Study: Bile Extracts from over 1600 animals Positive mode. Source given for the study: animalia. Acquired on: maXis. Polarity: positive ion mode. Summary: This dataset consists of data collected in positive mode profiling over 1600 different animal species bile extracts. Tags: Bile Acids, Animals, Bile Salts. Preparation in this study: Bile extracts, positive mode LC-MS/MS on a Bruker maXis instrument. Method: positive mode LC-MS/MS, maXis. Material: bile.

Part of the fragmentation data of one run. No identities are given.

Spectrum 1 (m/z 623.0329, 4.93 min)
623.034 : 100
540.007 : 98
477.989 : 38
558.017 : 34
475.992 : 20
455.989 : 18
393.969 : 17
413.973 : 13
415.970 : 12
541.011 : 10
331.949 : 10
289.944 : 8
351.958 : 8
287.946 : 6
395.962 : 5
290.927 : 5
457.983 : 5
291.939 : 5
353.957 : 4
269.937 : 4
311.948 : 4
478.980 : 4

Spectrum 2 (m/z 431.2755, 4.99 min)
431.270 : 100
145.098 : 10
157.100 : 10
337.231 : 8
243.169 : 8
355.264 : 7
239.182 : 6
137.084 : 6
158.085 : 6
159.122 : 6
213.157 : 6
412.293 : 6
414.303 : 6
227.144 : 5
161.137 : 5
175.149 : 5
201.167 : 5
159.093 : 5
183.118 : 5
339.265 : 5
209.131 : 4
133.099 : 4

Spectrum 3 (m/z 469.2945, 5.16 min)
414.297 : 100
339.269 : 37
415.298 : 34
454.287 : 29
397.270 : 27
412.278 : 19
321.255 : 19
337.251 : 17
413.281 : 16
215.181 : 13
340.267 : 12
158.077 : 11
227.140 : 10
225.162 : 10
351.304 : 9
227.179 : 9
322.264 : 8
209.132 : 8
229.159 : 8
319.246 : 8
412.242 : 8
199.151 : 8

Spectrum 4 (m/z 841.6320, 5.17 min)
414.299 : 100
356.293 : 51
415.300 : 28
432.309 : 18
357.293 : 15
339.266 : 15
450.318 : 9
374.304 : 9
392.315 : 7
321.259 : 7
416.304 : 5
433.315 : 5
451.322 : 4
215.182 : 3
340.263 : 3
375.305 : 3
472.300 : 3
393.318 : 3
158.089 : 3
322.258 : 2
229.157 : 2

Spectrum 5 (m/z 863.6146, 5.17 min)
472.301 : 100
473.306 : 30
414.298 : 19
474.309 : 4
415.297 : 4
470.289 : 3
474.265 : 3
475.319 : 2
474.226 : 2
411.253 : 2

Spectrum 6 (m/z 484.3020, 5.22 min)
484.301 : 100
413.302 : 27
414.305 : 9
431.310 : 4
213.161 : 3
367.285 : 3
255.208 : 2
227.176 : 2
145.099 : 2
432.314 : 2
201.166 : 2
159.117 : 2
241.195 : 2
415.309 : 2
161.132 : 1
173.134 : 1
147.108 : 1
113.096 : 1
189.162 : 1
305.219 : 1
133.102 : 1
208.065 : 1

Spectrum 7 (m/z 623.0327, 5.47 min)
623.032 : 100
540.005 : 100
477.988 : 40
558.017 : 32
393.971 : 27
475.997 : 26
455.990 : 21
413.976 : 17
331.953 : 15
541.010 : 13
415.968 : 13
351.957 : 12
478.992 : 8
289.936 : 7
290.925 : 6
353.959 : 6
291.939 : 6
287.949 : 6
457.983 : 5
204.973 : 5
559.020 : 5
373.960 : 5

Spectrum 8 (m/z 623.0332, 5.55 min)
623.031 : 100
540.005 : 96
477.988 : 39
558.020 : 32
393.966 : 23
475.993 : 22
455.987 : 19
413.976 : 15
415.974 : 14
331.949 : 11
541.015 : 10
351.957 : 9
289.938 : 8
353.953 : 6
457.980 : 6
287.944 : 5
333.944 : 5
291.944 : 4
559.027 : 4
331.917 : 4
354.937 : 4
329.954 : 4

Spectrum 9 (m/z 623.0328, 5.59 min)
540.004 : 100
623.032 : 97
477.989 : 38
558.018 : 29
475.994 : 27
393.970 : 23
415.970 : 21
455.987 : 19
413.977 : 15
541.010 : 13
331.950 : 12
289.944 : 9
351.957 : 9
457.987 : 8
333.951 : 7
309.952 : 6
287.944 : 6
395.962 : 6
125.994 : 5
329.959 : 5
165.093 : 5
373.960 : 5

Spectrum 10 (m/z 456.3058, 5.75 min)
456.305 : 100
313.272 : 22
314.273 : 6
257.246 : 4
282.275 : 3
184.072 : 3
95.086 : 2
438.309 : 2
109.095 : 2
123.114 : 1
239.234 : 1
176.159 : 1
239.194 : 1
213.165 : 1
390.187 : 1
177.127 : 1
229.162 : 1
268.110 : 1
323.276 : 1
439.294 : 1
381.215 : 1
185.131 : 1

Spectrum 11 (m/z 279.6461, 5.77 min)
184.073 : 100
104.108 : 36
216.978 : 27
228.977 : 16
149.014 : 15
125.000 : 15
131.003 : 15
190.960 : 14
224.106 : 12
240.103 : 11
246.983 : 10
147.121 : 8
244.020 : 8
167.023 : 8
185.073 : 7
273.006 : 7
95.082 : 6
258.037 : 6
121.102 : 6
234.990 : 6
240.996 : 6
236.986 : 6

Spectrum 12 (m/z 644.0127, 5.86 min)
339.287 : 100
188.091 : 41
340.293 : 28
540.304 : 15
558.316 : 12
220.036 : 11
294.072 : 10
122.060 : 10
206.102 : 9
140.074 : 9
541.297 : 8
152.066 : 8
189.097 : 6
276.060 : 5
341.302 : 5
265.258 : 4
123.063 : 4
170.073 : 4
341.285 : 4
559.301 : 4
559.331 : 3
295.074 : 3

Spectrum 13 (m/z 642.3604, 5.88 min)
339.286 : 100
188.091 : 52
340.286 : 30
220.036 : 22
558.316 : 18
540.309 : 14
122.061 : 13
294.072 : 11
206.099 : 10
152.068 : 9
189.098 : 8
559.322 : 7
140.067 : 6
341.298 : 6
170.083 : 6
541.298 : 5
104.050 : 5
134.061 : 4
624.351 : 4
163.148 : 4
560.324 : 4
559.281 : 4

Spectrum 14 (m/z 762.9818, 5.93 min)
518.319 : 100
104.107 : 53
459.247 : 45
519.323 : 25
184.072 : 15
460.248 : 10
496.335 : 6
105.112 : 5
520.329 : 4
313.270 : 3
478.323 : 3
515.281 : 3
497.346 : 3
461.265 : 2
518.147 : 2
519.236 : 2
461.232 : 2

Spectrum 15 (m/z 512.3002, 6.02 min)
184.074 : 100
313.269 : 44
104.109 : 23
102.056 : 14
185.076 : 9
102.036 : 8
140.063 : 7
205.120 : 7
314.262 : 7
124.993 : 6
314.284 : 6
107.052 : 6
510.371 : 6
212.094 : 5
465.293 : 5
240.243 : 5
382.297 : 5
284.101 : 5
495.347 : 5
157.097 : 5
485.290 : 5
478.319 : 4

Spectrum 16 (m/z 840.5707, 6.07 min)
544.335 : 100
485.263 : 96
104.109 : 54
545.333 : 34
486.260 : 20
544.258 : 9
184.068 : 8
546.335 : 7
519.315 : 5
142.938 : 5
486.174 : 4
146.983 : 4
485.104 : 4
487.276 : 3
545.234 : 3
204.087 : 3
459.239 : 3
168.064 : 3
340.275 : 2
594.351 : 2
544.421 : 2
599.492 : 2

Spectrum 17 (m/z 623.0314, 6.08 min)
540.008 : 100
623.030 : 86
477.991 : 56
558.013 : 35
475.996 : 32
393.966 : 30
455.987 : 30
413.973 : 22
415.971 : 20
541.010 : 14
331.948 : 14
351.953 : 10
457.981 : 9
353.951 : 9
289.938 : 8
478.994 : 8
287.943 : 6
245.935 : 6
476.987 : 6
184.073 : 5
291.941 : 5
333.951 : 5

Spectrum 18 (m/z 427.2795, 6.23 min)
427.282 : 100
184.076 : 11
199.146 : 7
133.097 : 4
355.255 : 4
178.122 : 4
396.322 : 4
228.138 : 3
106.083 : 3
158.114 : 3
130.081 : 3
177.134 : 3
194.089 : 3
325.324 : 3
129.032 : 3
248.093 : 3
135.082 : 3
229.039 : 3

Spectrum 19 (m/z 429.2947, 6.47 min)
429.296 : 100
184.072 : 1
371.300 : 1
373.294 : 1
311.295 : 1

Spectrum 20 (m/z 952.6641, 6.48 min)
546.352 : 100
487.277 : 42
547.352 : 31
104.107 : 20
488.280 : 13
548.355 : 5
544.269 : 3
135.003 : 2
208.000 : 2

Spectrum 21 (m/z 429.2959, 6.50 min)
429.295 : 100
184.073 : 1
215.183 : 1
161.137 : 1
371.294 : 1
196.127 : 1
147.114 : 1
95.068 : 1

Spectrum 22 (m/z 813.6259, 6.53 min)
371.294 : 100
184.073 : 79
372.297 : 21
185.076 : 12
275.191 : 9
339.269 : 9
161.130 : 8
321.263 : 8
235.167 : 6
429.289 : 5
289.221 : 5
371.220 : 5
339.222 : 5
181.109 : 5
261.187 : 5
409.285 : 5
168.108 : 4
371.194 : 4
209.152 : 4
389.315 : 4
155.103 : 4
373.298 : 4

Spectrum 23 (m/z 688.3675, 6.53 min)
166.050 : 100
214.071 : 88
341.305 : 61
196.061 : 37
184.073 : 26
232.084 : 19
342.311 : 15
150.051 : 12
178.047 : 11
120.045 : 9
197.063 : 9
604.326 : 9
185.074 : 8
215.073 : 8
122.065 : 7
184.030 : 6
232.042 : 6
166.015 : 6
167.050 : 6
168.072 : 6
342.281 : 5
186.059 : 5

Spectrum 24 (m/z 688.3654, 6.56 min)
166.048 : 100
214.069 : 98
341.303 : 90
196.059 : 87
232.081 : 40
184.071 : 37
167.054 : 18
120.045 : 15
178.044 : 11
168.069 : 11
154.051 : 10
150.053 : 9
155.016 : 8
342.283 : 8
140.073 : 8
142.054 : 8
342.309 : 7
122.060 : 7
264.024 : 6
215.062 : 6
191.080 : 5
158.027 : 5

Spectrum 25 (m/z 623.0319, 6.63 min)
623.034 : 100
540.006 : 99
477.990 : 37
558.016 : 29
475.993 : 23
393.966 : 22
455.983 : 20
413.976 : 17
415.971 : 16
541.006 : 10
331.954 : 10
457.977 : 10
351.965 : 8
291.942 : 7
478.983 : 7
289.938 : 7
274.928 : 5
290.927 : 5
373.958 : 5
477.911 : 5
395.960 : 5
311.943 : 4

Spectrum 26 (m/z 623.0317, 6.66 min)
623.031 : 100
540.006 : 98
477.988 : 37
558.016 : 35
393.970 : 24
475.990 : 21
455.983 : 20
415.971 : 15
331.956 : 12
541.008 : 11
413.978 : 11
351.965 : 10
457.987 : 10
287.948 : 6
309.950 : 6
289.944 : 6
391.978 : 6
478.977 : 6
290.926 : 5
269.937 : 5
291.929 : 5
353.953 : 5

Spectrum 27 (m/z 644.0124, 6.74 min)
469.363 : 100
470.366 : 34
199.022 : 16
165.092 : 13
465.232 : 11
184.072 : 11
465.187 : 6
286.998 : 5
188.091 : 5
166.084 : 4
471.373 : 4
198.988 : 4
466.241 : 4
264.271 : 3
469.231 : 3
187.068 : 3
278.940 : 3
294.077 : 3
429.380 : 3
174.049 : 2
326.057 : 2
134.996 : 2

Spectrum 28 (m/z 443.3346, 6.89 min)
443.331 : 100
184.074 : 15
441.344 : 7
377.253 : 4
185.087 : 4
99.045 : 3
245.153 : 3
130.046 : 3
135.003 : 3
378.225 : 3

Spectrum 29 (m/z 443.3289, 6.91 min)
443.330 : 100
184.065 : 12
441.363 : 8
441.328 : 6
135.117 : 6
441.257 : 5
159.116 : 5

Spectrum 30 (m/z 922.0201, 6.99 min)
922.020 : 100
184.072 : 15
301.139 : 13
158.972 : 9
135.002 : 8
308.018 : 6
857.579 : 6
146.980 : 6
310.018 : 6
428.881 : 6
104.107 : 5
177.021 : 5
484.801 : 5

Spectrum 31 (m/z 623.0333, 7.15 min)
540.006 : 100
623.032 : 99
558.017 : 36
477.987 : 35
393.967 : 26
413.972 : 21
475.986 : 20
541.012 : 17
455.981 : 17
415.969 : 13
331.958 : 11
351.957 : 9
373.965 : 9
478.974 : 8
287.951 : 7
290.925 : 7
289.952 : 7
291.931 : 7
247.937 : 6
457.977 : 6
269.928 : 6
353.958 : 5

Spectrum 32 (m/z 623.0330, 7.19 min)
623.036 : 100
540.008 : 83
477.993 : 44
558.024 : 40
393.971 : 22
475.997 : 22
455.991 : 20
541.007 : 16
331.956 : 14
415.967 : 11
557.956 : 11
413.978 : 11
269.936 : 10
351.964 : 10
478.987 : 10
457.989 : 9
245.941 : 8
289.945 : 8
373.956 : 7
309.948 : 7
353.949 : 6
413.938 : 5

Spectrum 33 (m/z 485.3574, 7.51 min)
485.359 : 100
465.228 : 9
148.123 : 4
421.233 : 4
124.937 : 3
323.271 : 3
190.085 : 3
311.281 : 3
447.332 : 3
218.157 : 3

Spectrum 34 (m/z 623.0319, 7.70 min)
540.006 : 100
623.030 : 92
477.988 : 61
558.016 : 44
475.991 : 28
455.984 : 26
415.974 : 25
413.976 : 23
393.969 : 20
331.957 : 17
351.960 : 14
541.022 : 11
287.946 : 11
478.994 : 11
289.935 : 10
329.957 : 9
373.961 : 8
457.964 : 8
269.935 : 8
393.919 : 8
247.935 : 7
290.931 : 7

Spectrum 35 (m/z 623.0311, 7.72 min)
540.006 : 100
623.031 : 94
558.018 : 44
477.991 : 40
455.984 : 29
393.965 : 27
475.987 : 26
331.950 : 19
413.977 : 15
415.974 : 14
541.015 : 13
351.954 : 13
289.946 : 10
333.945 : 10
353.953 : 8
373.957 : 8
290.930 : 8
329.951 : 7
478.982 : 7
455.938 : 7
457.989 : 6
391.974 : 6

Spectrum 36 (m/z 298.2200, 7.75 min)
298.219 : 100
256.163 : 10
114.000 : 10
100.027 : 7
165.108 : 6
135.107 : 5

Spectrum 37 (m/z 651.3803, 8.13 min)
651.380 : 100
220.998 : 14
205.006 : 9
132.979 : 7
163.003 : 7
223.020 : 6
200.951 : 6
222.993 : 5
174.960 : 5
209.059 : 5
378.916 : 4
118.973 : 4
159.007 : 4
452.314 : 4
175.000 : 3
143.009 : 3
475.364 : 3
184.893 : 3
116.994 : 3
385.074 : 3
158.969 : 3
355.248 : 3

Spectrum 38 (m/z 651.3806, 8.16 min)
651.383 : 100
221.003 : 14
475.341 : 14
223.020 : 14
205.008 : 11
132.987 : 10
116.994 : 10
385.076 : 7
452.359 : 7
200.951 : 7
209.043 : 7
222.992 : 6
581.399 : 6
310.917 : 6
224.030 : 5
222.002 : 5
453.380 : 5
174.996 : 5
244.963 : 5
184.074 : 5
131.008 : 4
137.010 : 4

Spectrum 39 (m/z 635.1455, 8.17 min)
633.147 : 100
264.266 : 59
635.154 : 43
226.952 : 17
282.279 : 17
265.273 : 9
250.250 : 8
252.261 : 8
158.965 : 8
184.072 : 7
282.244 : 7
296.896 : 5
200.946 : 5
359.171 : 5
633.352 : 4
227.952 : 4
213.023 : 4
95.065 : 4
632.935 : 4

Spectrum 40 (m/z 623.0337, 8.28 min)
540.003 : 100
623.033 : 81
477.987 : 30
393.971 : 27
558.018 : 22
331.949 : 21
413.974 : 19
475.996 : 19
455.983 : 17
415.978 : 16
289.942 : 12
311.942 : 11
351.961 : 11
291.938 : 10
539.933 : 9
540.989 : 8
393.931 : 7
287.940 : 6
265.945 : 6
309.948 : 6
329.958 : 5
395.948 : 5

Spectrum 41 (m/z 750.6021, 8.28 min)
413.265 : 100
184.072 : 29
301.137 : 18
414.267 : 15
694.534 : 12
361.276 : 9
694.462 : 8
570.524 : 8
571.527 : 7
146.984 : 6
361.244 : 6
415.276 : 6
226.958 : 6
301.104 : 6
189.013 : 5
694.419 : 5
413.180 : 4
336.917 : 4
301.036 : 4
135.005 : 4
158.955 : 4
174.952 : 4

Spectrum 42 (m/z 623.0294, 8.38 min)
623.030 : 100
540.005 : 91
477.988 : 43
558.021 : 31
393.978 : 27
455.985 : 26
475.984 : 23
541.008 : 19
415.970 : 18
413.969 : 16
457.978 : 11
269.942 : 9
158.962 : 9
216.932 : 9
226.947 : 9
373.960 : 9
351.963 : 8
475.931 : 8
391.978 : 8
331.959 : 7
478.975 : 7
291.914 : 7

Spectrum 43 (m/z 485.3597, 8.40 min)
485.354 : 100
226.951 : 8
466.241 : 6
242.843 : 5
132.991 : 4
221.916 : 4
142.951 : 4

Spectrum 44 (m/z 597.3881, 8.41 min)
597.388 : 100
200.952 : 22
579.371 : 9
134.998 : 8
184.893 : 6
226.952 : 5
200.913 : 5
158.973 : 5
396.887 : 4

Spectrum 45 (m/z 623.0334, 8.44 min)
540.004 : 100
623.031 : 79
477.992 : 37
558.015 : 31
331.953 : 20
475.986 : 19
393.969 : 19
413.974 : 18
455.989 : 15
351.958 : 13
158.959 : 11
289.940 : 10
311.949 : 10
457.985 : 9
415.975 : 9
541.018 : 9
226.949 : 8
354.940 : 8
290.919 : 8
311.016 : 8
353.950 : 8
478.988 : 7

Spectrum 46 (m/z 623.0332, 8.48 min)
540.005 : 100
623.032 : 81
477.989 : 45
393.974 : 28
558.016 : 28
413.979 : 28
455.991 : 24
475.994 : 22
331.953 : 19
415.964 : 18
541.015 : 15
289.930 : 13
351.950 : 12
457.984 : 11
291.942 : 11
290.934 : 10
455.913 : 8
329.964 : 8
391.973 : 8
332.952 : 8
269.937 : 8
413.919 : 8

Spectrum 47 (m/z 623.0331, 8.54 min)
540.003 : 100
623.027 : 92
477.990 : 40
558.021 : 34
393.972 : 27
455.987 : 26
475.992 : 24
415.976 : 20
413.987 : 19
331.952 : 16
540.978 : 15
226.956 : 14
216.921 : 13
351.952 : 13
477.950 : 11
475.946 : 10
353.953 : 10
289.942 : 10
541.020 : 10
373.959 : 10
285.951 : 9
391.977 : 8

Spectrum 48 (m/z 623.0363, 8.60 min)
540.007 : 100
393.983 : 33
558.015 : 33
477.989 : 32
475.994 : 24
413.978 : 23
415.971 : 19
351.962 : 17
331.957 : 17
455.970 : 16
226.950 : 16
457.967 : 16
289.945 : 12
541.031 : 12
200.945 : 11
216.918 : 10
478.992 : 10
540.982 : 9
245.921 : 8
602.028 : 8
621.511 : 7
204.970 : 6

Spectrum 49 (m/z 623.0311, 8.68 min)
540.004 : 100
623.029 : 94
477.985 : 56
393.971 : 35
475.992 : 32
558.014 : 28
226.956 : 27
455.983 : 24
413.981 : 22
415.976 : 20
351.971 : 19
541.012 : 16
158.968 : 15
413.948 : 13
216.920 : 13
457.988 : 11
539.905 : 11
395.969 : 10
352.945 : 10
309.950 : 9
125.994 : 9
331.953 : 9

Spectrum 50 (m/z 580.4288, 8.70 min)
580.431 : 100
298.176 : 29
299.179 : 13
276.185 : 10
564.539 : 8
534.548 : 8
535.531 : 6
534.513 : 5
121.068 : 5
184.893 : 5
226.947 : 5
254.289 : 5
297.073 : 4
510.253 : 4
565.534 : 4
488.528 : 4
252.871 : 4
191.153 : 4
128.066 : 4
158.936 : 4
216.923 : 4
547.515 : 4

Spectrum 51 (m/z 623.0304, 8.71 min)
623.034 : 100
540.007 : 96
393.970 : 35
477.986 : 33
558.014 : 32
475.994 : 30
415.967 : 27
226.954 : 23
351.960 : 22
158.964 : 18
455.990 : 18
200.949 : 13
413.971 : 13
289.947 : 12
247.935 : 12
216.922 : 12
478.959 : 11
331.945 : 10
539.923 : 9
541.004 : 9
269.896 : 8
373.967 : 8

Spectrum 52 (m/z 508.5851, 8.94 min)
508.580 : 100
264.265 : 59
252.268 : 10
265.250 : 10
284.320 : 6
236.236 : 6
282.277 : 5
506.350 : 4
228.232 : 4
234.035 : 4
282.254 : 3
252.232 : 3
135.001 : 3
264.192 : 3
200.957 : 3
329.260 : 3

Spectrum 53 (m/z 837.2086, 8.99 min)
226.951 : 100
837.200 : 79
184.074 : 50
146.981 : 34
362.925 : 29
200.947 : 29
650.505 : 10
357.048 : 10
430.890 : 9
158.954 : 9
355.070 : 8
416.051 : 8
226.887 : 8
239.098 : 8
232.921 : 8
226.917 : 7
426.840 : 7
651.527 : 7
270.971 : 6
356.071 : 6
358.055 : 6
776.519 : 6

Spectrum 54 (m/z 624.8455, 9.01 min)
622.029 : 100
540.006 : 20
623.031 : 16
226.948 : 15
216.922 : 8
158.962 : 8
477.996 : 6
558.482 : 6
621.897 : 6
393.970 : 5
200.950 : 5
558.027 : 4
331.953 : 4
415.962 : 3
413.982 : 3
351.950 : 3
218.923 : 3
541.020 : 2
289.948 : 2
297.276 : 2
475.977 : 2

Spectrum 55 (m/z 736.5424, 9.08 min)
184.072 : 100
454.292 : 49
736.550 : 40
200.947 : 27
226.954 : 24
158.959 : 19
185.072 : 18
454.251 : 17
455.295 : 11
310.926 : 9
135.001 : 8
362.924 : 8
270.972 : 7
326.911 : 7
200.909 : 7
336.929 : 6
174.948 : 6
455.238 : 6
165.987 : 6
216.907 : 6
268.872 : 5
201.958 : 5

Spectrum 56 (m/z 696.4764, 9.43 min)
560.495 : 100
561.499 : 38
226.952 : 23
158.966 : 9
218.921 : 8
562.506 : 8
216.921 : 7
200.954 : 5
560.360 : 4
258.912 : 3
494.282 : 3
560.291 : 3
421.235 : 3
560.327 : 3
563.516 : 2
562.461 : 2
146.983 : 2
160.924 : 2
425.167 : 2

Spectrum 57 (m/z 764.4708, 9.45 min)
226.953 : 100
158.963 : 95
560.504 : 41
184.078 : 35
218.926 : 32
216.924 : 27
200.956 : 19
561.502 : 17
494.295 : 12
476.268 : 11
352.899 : 10
206.895 : 10
368.894 : 9
135.007 : 7
362.926 : 6
354.895 : 6
174.037 : 6
488.791 : 5
562.503 : 5
134.992 : 5
258.963 : 5
624.642 : 5

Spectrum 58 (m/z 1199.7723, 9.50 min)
1199.783 : 100
226.953 : 75
158.960 : 26
294.935 : 12
362.925 : 12
362.897 : 12
498.877 : 11
430.923 : 11
560.495 : 10
226.909 : 10
270.976 : 7
218.921 : 7
658.791 : 7
472.919 : 7
780.541 : 7
354.888 : 7
430.883 : 7
590.829 : 7
454.840 : 7
651.856 : 6
560.847 : 6
216.927 : 6

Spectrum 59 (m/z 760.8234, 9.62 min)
184.073 : 100
226.950 : 95
216.922 : 56
200.955 : 17
420.888 : 17
352.892 : 12
158.963 : 11
354.900 : 10
362.920 : 9
216.880 : 7
185.077 : 7
227.951 : 7
218.921 : 7
226.905 : 6
217.912 : 5
420.855 : 5
270.972 : 5
357.889 : 4
421.237 : 3
184.028 : 3
422.911 : 3
124.963 : 3

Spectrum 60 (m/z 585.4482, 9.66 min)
585.442 : 100
158.964 : 17
200.951 : 16
226.952 : 14
176.057 : 8
175.069 : 8
333.172 : 7
243.940 : 7
184.891 : 7
176.076 : 7
216.928 : 6
134.999 : 6
244.979 : 5
175.954 : 5
247.931 : 5
385.173 : 5
256.848 : 5
336.921 : 5
529.404 : 5
159.967 : 4
175.011 : 4
132.985 : 4

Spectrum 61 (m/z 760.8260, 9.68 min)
226.951 : 100
184.074 : 69
216.923 : 56
158.964 : 24
352.897 : 18
218.919 : 14
200.954 : 12
354.897 : 11
420.889 : 8
135.005 : 7
350.824 : 5
216.882 : 5
217.929 : 5
362.926 : 4
294.940 : 4
286.984 : 4
109.087 : 4
236.912 : 4
473.810 : 3
630.711 : 3
284.907 : 3
285.966 : 3

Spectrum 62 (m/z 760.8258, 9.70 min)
226.951 : 100
184.073 : 60
216.924 : 50
158.964 : 25
352.891 : 23
218.922 : 22
200.949 : 11
294.939 : 10
185.080 : 10
362.925 : 10
354.900 : 10
284.909 : 8
420.880 : 7
758.575 : 6
422.851 : 6
227.941 : 6
270.962 : 6
430.931 : 5
336.922 : 4
228.947 : 4
149.018 : 4
665.539 : 3

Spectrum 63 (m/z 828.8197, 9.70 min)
226.950 : 100
216.922 : 63
420.890 : 28
158.964 : 20
352.897 : 15
218.913 : 15
430.910 : 15
362.922 : 15
200.949 : 13
488.870 : 11
294.936 : 11
184.072 : 10
284.915 : 9
270.973 : 7
227.955 : 6
354.897 : 6
556.843 : 6
200.925 : 6
358.300 : 5
490.873 : 5
422.874 : 5
260.954 : 4
